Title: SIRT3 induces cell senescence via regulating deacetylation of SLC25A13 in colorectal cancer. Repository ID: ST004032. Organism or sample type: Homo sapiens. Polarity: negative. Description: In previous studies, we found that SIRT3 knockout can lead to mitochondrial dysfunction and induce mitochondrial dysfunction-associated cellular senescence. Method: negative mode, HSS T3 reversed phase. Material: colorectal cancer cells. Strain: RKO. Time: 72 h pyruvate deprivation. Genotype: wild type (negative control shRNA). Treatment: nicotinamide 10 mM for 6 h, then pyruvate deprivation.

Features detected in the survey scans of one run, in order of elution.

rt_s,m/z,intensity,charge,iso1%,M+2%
63,498.938,7.6e5,-,-,-
63,492.889,7.6e5,-,-,-
63,286.818,7.4e5,-,-,-
63,296.998,7.4e5,-,-,-
63,155.864,7.2e5,-,-,-
63,272.794,7.1e5,-,-,-
63,514.802,6.7e5,-,-,-
63,293.855,6.5e5,-,-,-
63,408.990,6.2e5,-,-,-
63,376.935,5.5e5,-,-,-
63,334.909,5.2e5,-,-,-
63,452.755,4.9e5,-,-,-
63,290.035,4.9e5,-,-,-
63,348.969,4.7e5,-,-,-
63,510.761,4.5e5,-,-,-
63,352.860,4.4e5,-,-,-
63,350.785,4.2e5,-,-,-
63,251.988,4.1e5,-,-,-
63,474.784,4.0e5,-,-,-
63,294.982,4.0e5,-,-,-
63,80.961,3.9e5,-,-,-
63,296.868,3.8e5,-,-,-
63,350.815,3.8e5,-,-,-
63,135.893,3.5e5,-,-,-
63,286.771,3.2e5,-,-,-
63,570.716,3.2e5,-,-,-
63,412.784,3.1e5,-,-,-
63,294.068,2.9e5,-,-,-
63,432.897,2.6e5,-,-,-
64,257.810,1.5e6,-,-,-
64,388.758,1.2e6,-,-,-
64,358.053,6.4e5,-,-,-
64,352.782,5.9e5,-,-,-
64,345.943,5.4e5,-,-,-
64,385.962,5.2e5,-,-,-
64,358.006,5.0e5,-,-,-
64,494.897,4.9e5,-,-,-
64,110.983,4.8e5,-,-,-
64,358.089,4.6e5,-,-,-
64,287.986,4.3e5,-,-,-
64,258.872,4.2e5,-,-,-
64,472.740,4.1e5,-,-,-
64,410.818,3.8e5,-,-,-
64,416.826,3.4e5,-,-,-
64,136.861,3.4e5,-,-,-
64,230.857,3.3e5,-,-,-
64,303.000,3.2e5,-,-,-
64,292.857,3.1e5,-,-,-
64,318.875,3.0e5,-,-,-
64,438.934,2.9e5,-,-,-
64,243.026,2.9e5,-,-,-
64,275.016,2.0e6,-,-,-
64,82.970,1.2e6,-,-,-
64,82.952,1.2e6,-,-,-
64,153.867,9.4e5,-,-,-
64,292.922,9.1e5,-,-,-
64,396.841,8.7e5,-,-,-
64,155.008,7.8e5,-,-,-
64,328.079,6.8e5,-,-,-
64,394.797,6.4e5,-,-,-
64,313.043,5.1e5,-,-,-
64,268.982,3.9e5,-,-,-
64,301.051,3.5e5,-,-,-
64,576.802,3.1e5,-,-,-
64,358.031,3.0e5,-,-,-
64,282.777,3.0e5,-,-,-
64,161.841,2.9e5,-,-,-
64,381.920,2.9e5,-,-,-
64,448.714,2.9e5,-,-,-
64,554.820,2.9e5,-,-,-
64,510.714,2.8e5,-,-,-
64,158.924,2.8e5,-,-,-
64,386.881,2.6e5,-,-,-
64,226.815,2.6e5,-,-,-
64,302.065,2.3e5,-,-,-
65,80.973,2.0e6,-,-,-
65,132.866,1.2e6,-,-,-
65,172.841,1.2e6,-,-,-
65,273.873,1.1e6,-,-,-
65,450.758,8.5e5,-,-,-
65,454.800,8.2e5,-,-,-
65,384.884,6.7e5,-,-,-
65,326.758,5.8e5,-,-,-
65,446.884,5.4e5,-,-,-
65,266.922,5.3e5,-,-,-
65,408.774,4.7e5,-,-,-
65,410.740,4.3e5,-,-,-
65,406.777,4.2e5,-,-,-
65,84.949,4.1e5,-,-,-
65,290.964,4.1e5,-,-,-
65,347.823,3.9e5,-,-,-
65,309.849,3.5e5,-,-,-
65,496.894,3.3e5,-,-,-
65,272.006,3.1e5,-,-,-
65,237.987,3.0e5,-,-,-
65,356.823,2.9e5,-,-,-
65,203.019,2.8e5,-,-,-
65,317.928,2.7e5,-,-,-
65,290.813,2.7e5,-,-,-
65,243.965,2.6e5,-,-,-
65,199.018,2.5e5,-,-,-
65,548.014,2.5e5,-,-,-
65,214.835,2.4e5,-,-,-
66,196.810,1.3e6,-,-,-
66,242.943,1.2e6,-,-,-
66,142.973,9.0e5,-,-,-
66,424.902,8.1e5,-,-,-
66,322.883,6.4e5,-,-,-
66,112.038,5.3e5,-,-,-
66,345.826,4.5e5,-,-,-
66,556.897,3.7e5,-,-,-
66,189.987,3.6e5,-,-,-
66,324.761,3.5e5,-,-,-
66,442.842,3.2e5,-,-,-
66,96.998,3.0e5,-,-,-
66,470.743,2.9e5,-,-,-
66,209.807,2.9e5,-,-,-
66,154.060,2.8e5,-,-,-
66,334.006,2.5e5,-,-,-
66,445.013,2.4e5,-,-,-
66,371.849,2.3e5,-,-,-
66,572.761,2.3e5,-,-,-
67,326.925,1.8e6,-,-,-
67,264.925,1.5e6,-,-,-
67,282.961,9.5e5,-,-,-
67,402.920,8.9e5,-,-,-
67,200.804,8.7e5,-,-,-
67,176.835,4.5e5,-,-,-
67,275.870,4.4e5,-,-,-
67,244.940,4.3e5,-,-,-
67,186.864,4.0e5,-,-,-
67,324.880,3.6e5,-,-,-
67,392.752,3.4e5,-,-,-
67,504.842,3.1e5,-,-,-
67,393.831,2.5e5,-,-,-
67,476.782,2.4e5,-,-,-
67,215.008,2.1e5,-,-,-
67,114.054,2.1e5,-,-,-
67,96.937,1.9e5,-,-,-
67,444.673,1.9e5,-,-,-
68,174.838,1.3e6,-,-,-
68,273.001,9.1e5,-,-,-
68,505.974,6.2e5,-,-,-
68,154.973,4.8e5,-,-,-
68,186.988,3.0e5,-,-,-
68,370.977,2.8e5,-,-,-
68,386.714,2.7e5,-,-,-
68,317.983,2.3e5,-,-,-
68,197.896,1.9e5,-,-,-
69,404.052,2.0e6,-,-,-
69,404.732,2.5e5,-,-,-
69,330.959,2.4e5,-,-,-
70,448.016,1.5e6,-,-,-
70,286.933,5.6e5,-,-,-
70,545.992,4.8e5,-,-,-
70,503.930,2.9e5,-,-,-
70,366.873,2.0e5,-,-,-
71,364.034,7.0e5,-,-,-
71,162.841,6.5e5,-,-,-
71,524.010,6.3e5,-,-,-
71,164.838,5.3e5,-,-,-
71,223.830,4.5e5,-,-,-
71,177.843,3.6e5,-,-,-
71,567.974,3.3e5,-,-,-
71,458.946,3.1e5,-,-,-
71,507.971,2.9e5,-,-,-
71,492.068,2.5e5,-,-,-
71,514.049,2.5e5,-,-,-
71,384.909,2.0e5,-,-,-
71,163.838,2.0e5,-,-,-
71,264.951,1.9e5,-,-,-
72,386.016,1.5e6,-,-,-
72,388.012,6.1e5,-,-,-
72,224.932,3.4e5,-,-,-
72,366.030,3.2e5,-,-,-
72,316.025,2.4e5,-,-,-
72,563.932,2.4e5,-,-,-
73,101.022,1.5e6,-,-,-
73,308.915,4.3e5,-,-,-
73,197.816,4.2e5,-,-,-
73,445.971,3.5e5,-,-,-
73,175.023,2.5e5,-,-,-
73,254.990,2.3e5,-,-,-
73,501.932,2.2e5,-,-,-
73,425.079,1.8e5,-,-,-
73,470.907,1.7e5,-,-,-
74,443.974,4.8e5,-,-,-
74,179.840,3.7e5,-,-,-
74,405.055,2.6e5,-,-,-
74,276.831,2.1e5,-,-,-
74,402.009,2.1e5,-,-,-
74,202.070,1.8e5,-,-,-
75,275.087,2.2e5,-,-,-
75,387.019,1.9e5,-,-,-
75,78.917,1.9e5,-,-,-
75,474.057,1.7e5,-,-,-
76,221.833,6.1e5,-,-,-
76,306.093,1.9e5,-,-,-
76,370.886,1.8e5,-,-,-
76,444.030,1.8e5,-,-,-
